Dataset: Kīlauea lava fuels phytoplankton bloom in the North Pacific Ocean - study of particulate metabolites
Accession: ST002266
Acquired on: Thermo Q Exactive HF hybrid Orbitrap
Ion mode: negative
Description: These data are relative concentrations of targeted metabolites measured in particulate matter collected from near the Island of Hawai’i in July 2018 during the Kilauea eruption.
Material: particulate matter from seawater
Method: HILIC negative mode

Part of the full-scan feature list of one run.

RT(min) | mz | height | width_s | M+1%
11.98 | 218.9697 | 7.8e4 | 7 | -
11.98 | 138.0187 | 7.6e4 | 12 | -
12.01 | 91.0290 | 9.4e4 | 12 | -
12.01 | 560.8766 | 9.0e4 | 7 | -
12.01 | 166.9516 | 5.8e4 | 9 | -
12.03 | 267.0726 | 1.4e5 | 10 | -
12.03 | 166.9273 | 6.9e4 | 17 | -
12.03 | 212.8725 | 5.7e4 | 7 | -
12.06 | 214.0807 | 2.8e5 | 18 | -
12.06 | 311.8980 | 7.0e4 | 10 | -
12.07 | 60.9743 | 9.1e4 | 9 | -
12.07 | 212.8345 | 8.8e4 | 9 | -
12.07 | 222.9299 | 8.6e4 | 6 | -
12.11 | 61.0270 | 1.8e5 | 30 | -
12.11 | 61.0098 | 1.1e5 | 14 | -
12.11 | 147.0291 | 7.2e4 | 10 | -
12.14 | 346.0564 | 1.5e5 | 16 | -
12.14 | 228.0701 | 9.0e4 | 9 | -
12.14 | 157.9972 | 8.6e4 | 12 | -
12.14 | 190.9183 | 8.1e4 | 21 | -
12.14 | 157.0117 | 6.8e4 | 8 | -
12.15 | 85.0283 | 8.9e4 | 46 | -
12.17 | 131.0816 | 7.3e4 | 7 | -
12.18 | 114.9352 | 3.1e5 | 23 | -
12.18 | 199.1699 | 7.3e4 | 13 | -
12.20 | 117.0183 | 6.5e4 | 8 | -
12.21 | 61.0056 | 8.5e4 | 7 | -
12.21 | 136.8621 | 8.4e4 | 36 | -
12.21 | 148.1124 | 7.4e4 | 18 | -
12.23 | 83.0240 | 3.1e5 | 4 | -
12.23 | 145.0507 | 2.5e5 | 5 | -
12.23 | 91.0290 | 1.2e5 | 6 | -
12.23 | 130.9827 | 9.0e4 | 9 | -
12.25 | 214.0801 | 2.8e5 | 28 | -
12.25 | 98.0236 | 8.9e4 | 7 | -
12.25 | 137.9397 | 7.7e4 | 14 | -
12.25 | 212.8728 | 6.7e4 | 12 | -
12.26 | 61.0271 | 1.9e5 | 19 | -
12.26 | 108.9364 | 1.0e5 | 17 | -
12.26 | 138.0188 | 8.6e4 | 24 | -
12.26 | 112.9846 | 6.9e4 | 7 | -
12.28 | 202.0031 | 1.7e5 | 6 | -
12.28 | 244.0165 | 1.4e5 | 8 | -
12.29 | 60.9669 | 1.8e5 | 12 | -
12.29 | 319.0603 | 1.1e5 | 14 | -
12.29 | 60.9787 | 8.2e4 | 18 | -
12.31 | 302.0075 | 7.8e4 | 6 | -
12.32 | 95.9791 | 2.4e5 | 13 | -
12.32 | 60.9567 | 1.9e5 | 43 | -
12.32 | 84.0079 | 7.9e4 | 16 | -
12.32 | 147.0292 | 6.4e4 | 5 | -
12.34 | 194.9965 | 1.7e5 | 10 | -
12.34 | 270.0662 | 9.5e4 | 48 | -
12.34 | 190.9182 | 9.3e4 | 6 | -
12.35 | 114.9351 | 2.9e5 | 4 | -
12.35 | 339.0246 | 1.4e5 | 6 | -
12.35 | 227.7425 | 9.3e4 | 5 | -
12.35 | 89.0232 | 8.8e4 | 10 | -
12.35 | 117.0910 | 6.2e4 | 11 | -
12.37 | 218.9698 | 8.0e4 | 11 | -
12.37 | 228.0700 | 7.1e4 | 28 | -
12.38 | 335.0990 | 2.9e5 | 11 | -
12.38 | 264.9432 | 1.1e5 | 22 | -
12.38 | 148.1123 | 7.7e4 | 5 | -
12.38 | 211.2818 | 5.3e4 | 12 | -
12.40 | 155.9996 | 2.4e5 | 225 | -
12.40 | 60.9737 | 1.5e5 | 24 | -
12.40 | 61.0081 | 1.3e5 | 18 | -
12.40 | 259.0135 | 7.5e4 | 8 | -
12.41 | 207.9531 | 1.1e5 | 53 | -
12.41 | 94.9631 | 1.1e5 | 66 | -
12.41 | 161.0449 | 1.1e5 | 32 | -
12.41 | 61.0098 | 9.9e4 | 6 | -
12.41 | 157.0114 | 6.9e4 | 6 | -
12.43 | 87.0076 | 6.2e4 | 17 | -
12.43 | 157.9971 | 5.8e4 | 14 | -
12.46 | 110.9842 | 1.2e5 | 23 | -
12.46 | 60.9671 | 7.9e4 | 10 | -
12.47 | 78.9579 | 1.6e5 | 16 | -
12.47 | 312.8969 | 7.1e4 | 5 | -
12.49 | 192.9720 | 2.4e5 | 199 | -
12.49 | 212.8343 | 7.4e4 | 7 | -
12.51 | 60.9475 | 1.4e5 | 13 | -
12.51 | 171.1385 | 7.6e4 | 9 | -
12.51 | 112.9845 | 5.7e4 | 12 | -
12.52 | 174.9405 | 1.6e5 | 107 | -
12.52 | 61.0091 | 1.1e5 | 6 | -
12.52 | 162.9761 | 5.6e4 | 17 | -
12.54 | 212.0182 | 6.5e4 | 7 | -
12.54 | 250.9226 | 4.4e4 | 6 | -
12.55 | 429.1254 | 9.3e4 | 11 | -
12.55 | 130.9827 | 8.8e4 | 35 | -
12.57 | 60.9743 | 1.1e5 | 8 | -
12.57 | 88.0393 | 9.5e4 | 7 | -
12.57 | 190.9183 | 8.7e4 | 11 | -
12.57 | 120.9538 | 6.8e4 | 8 | -
12.58 | 102.0549 | 6.8e4 | 5 | -
12.60 | 172.0096 | 1.4e5 | 8 | -
12.60 | 311.3986 | 7.4e4 | 6 | -
12.61 | 415.1468 | 2.2e5 | 8 | -
12.61 | 131.0342 | 1.1e5 | 23 | -
12.61 | 348.8811 | 8.4e4 | 14 | -
12.63 | 60.9796 | 1.2e5 | 17 | -
12.63 | 140.9647 | 1.1e5 | 27 | -
12.63 | 140.9185 | 5.7e4 | 10 | -
12.64 | 311.8973 | 1.1e5 | 13 | -
12.64 | 134.8938 | 7.3e4 | 21 | -
12.66 | 60.8694 | 3.2e5 | 7 | -
12.66 | 127.8964 | 1.7e5 | 22 | -
12.66 | 157.9972 | 8.1e4 | 5 | -
12.66 | 218.9699 | 6.3e4 | 7 | -
12.67 | 61.0170 | 2.0e5 | 8 | -
12.67 | 157.0003 | 6.6e4 | 8 | -
12.69 | 118.0404 | 6.0e4 | 7 | -
12.70 | 107.0352 | 1.8e5 | 15 | -
12.70 | 150.9497 | 8.5e4 | 9 | -
12.70 | 212.8726 | 6.7e4 | 20 | -
12.72 | 61.0016 | 3.2e5 | 4 | -
12.72 | 60.9475 | 1.6e5 | 6 | -
12.72 | 60.9667 | 1.5e5 | 8 | -
12.72 | 161.0449 | 7.5e4 | 12 | -
12.74 | 60.9736 | 1.2e5 | 15 | -
12.74 | 84.0079 | 6.8e4 | 14 | -
12.75 | 104.9852 | 1.3e5 | 65 | -
12.75 | 138.0188 | 7.0e4 | 13 | -
12.77 | 89.0233 | 9.3e4 | 28 | -
12.77 | 136.8621 | 8.3e4 | 24 | -
12.78 | 162.9762 | 6.1e4 | 6 | -
12.80 | 110.9843 | 1.2e5 | 8 | -
12.80 | 142.9163 | 8.7e4 | 18 | -
12.80 | 218.9698 | 8.0e4 | 5 | -
12.83 | 114.9352 | 2.9e5 | 8 | -
12.83 | 103.0390 | 7.6e4 | 20 | -
12.84 | 306.0502 | 1.5e5 | 9 | -
12.87 | 135.9818 | 1.2e5 | 39 | -
12.89 | 157.0003 | 6.2e4 | 10 | -
12.90 | 210.0594 | 3.4e5 | 26 | -
12.90 | 141.0007 | 2.5e5 | 36 | -
12.90 | 61.0271 | 1.9e5 | 14 | -
12.90 | 227.7403 | 1.4e5 | 145 | -
12.90 | 348.8814 | 9.1e4 | 8 | -
12.92 | 95.9791 | 2.1e5 | 57 | -
12.92 | 61.0101 | 8.5e4 | 7 | -
12.92 | 206.1629 | 6.9e4 | 9 | -
12.92 | 98.0236 | 6.5e4 | 20 | -
12.93 | 93.0335 | 2.9e5 | 28 | -
12.93 | 85.0284 | 1.0e5 | 6 | -
12.93 | 283.6296 | 9.5e4 | 215 | -
12.93 | 118.0404 | 9.1e4 | 15 | -
12.95 | 60.8695 | 3.2e5 | 5 | -
12.95 | 101.0597 | 1.6e5 | 19 | -
12.95 | 84.0079 | 7.6e4 | 8 | -
12.97 | 61.0170 | 3.0e5 | 9 | -
12.97 | 60.9670 | 1.8e5 | 6 | -
12.98 | 132.0558 | 2.2e5 | 7 | -
12.98 | 208.9497 | 1.6e5 | 65 | -
13.00 | 91.0210 | 1.8e5 | 34 | -
13.00 | 103.9979 | 8.6e4 | 25 | -
13.01 | 114.9352 | 3.1e5 | 9 | -
13.01 | 191.9753 | 2.5e5 | 162 | -
13.01 | 87.0440 | 2.0e5 | 133 | -
13.01 | 227.2014 | 6.1e4 | 11 | -
13.04 | 214.0802 | 3.4e5 | 146 | -
13.04 | 77.0534 | 2.8e5 | 11 | -
13.04 | 190.9183 | 1.0e5 | 64 | -
13.04 | 250.9222 | 8.6e4 | 14 | -
13.06 | 73.0283 | 2.9e5 | 22 | -
13.06 | 61.0270 | 2.1e5 | 24 | -
13.06 | 147.0291 | 1.7e5 | 25 | -
13.06 | 60.9475 | 1.5e5 | 17 | -
13.06 | 283.6376 | 1.0e5 | 221 | -
13.06 | 148.1123 | 7.9e4 | 20 | -
13.06 | 250.1451 | 5.6e4 | 17 | -
13.06 | 103.0390 | 5.2e4 | 6 | -
13.07 | 92.0494 | 2.0e5 | 22 | -
13.07 | 61.0360 | 1.2e5 | 15 | -
13.07 | 60.9741 | 1.2e5 | 26 | -
13.07 | 87.0076 | 6.5e4 | 6 | -
13.09 | 421.0759 | 9.5e4 | 4 | -
13.09 | 193.9730 | 7.5e4 | 16 | -
13.09 | 212.8726 | 6.6e4 | 12 | -
13.10 | 363.8713 | 6.6e4 | 17 | -
13.10 | 199.1700 | 6.1e4 | 7 | -
13.12 | 157.9972 | 5.3e4 | 10 | -
13.13 | 60.9571 | 1.8e5 | 7 | -
13.15 | 323.0291 | 1.4e5 | 9 | -
13.15 | 222.9299 | 1.3e5 | 98 | -
13.16 | 61.0020 | 2.3e5 | 6 | -
13.16 | 162.9761 | 7.2e4 | 8 | -
13.18 | 214.0816 | 2.9e5 | 15 | -
13.18 | 212.0172 | 7.4e4 | 7 | -
13.18 | 98.9658 | 6.1e4 | 14 | -
13.18 | 170.9962 | 5.8e4 | 7 | -
13.19 | 101.0233 | 1.4e5 | 15 | -
13.19 | 60.9767 | 1.2e5 | 6 | -
13.19 | 61.0093 | 1.1e5 | 16 | -
13.19 | 311.8980 | 6.8e4 | 23 | -
13.21 | 212.8728 | 8.5e4 | 12 | -
13.22 | 145.0134 | 1.0e5 | 11 | -
13.24 | 171.1384 | 8.3e4 | 11 | -
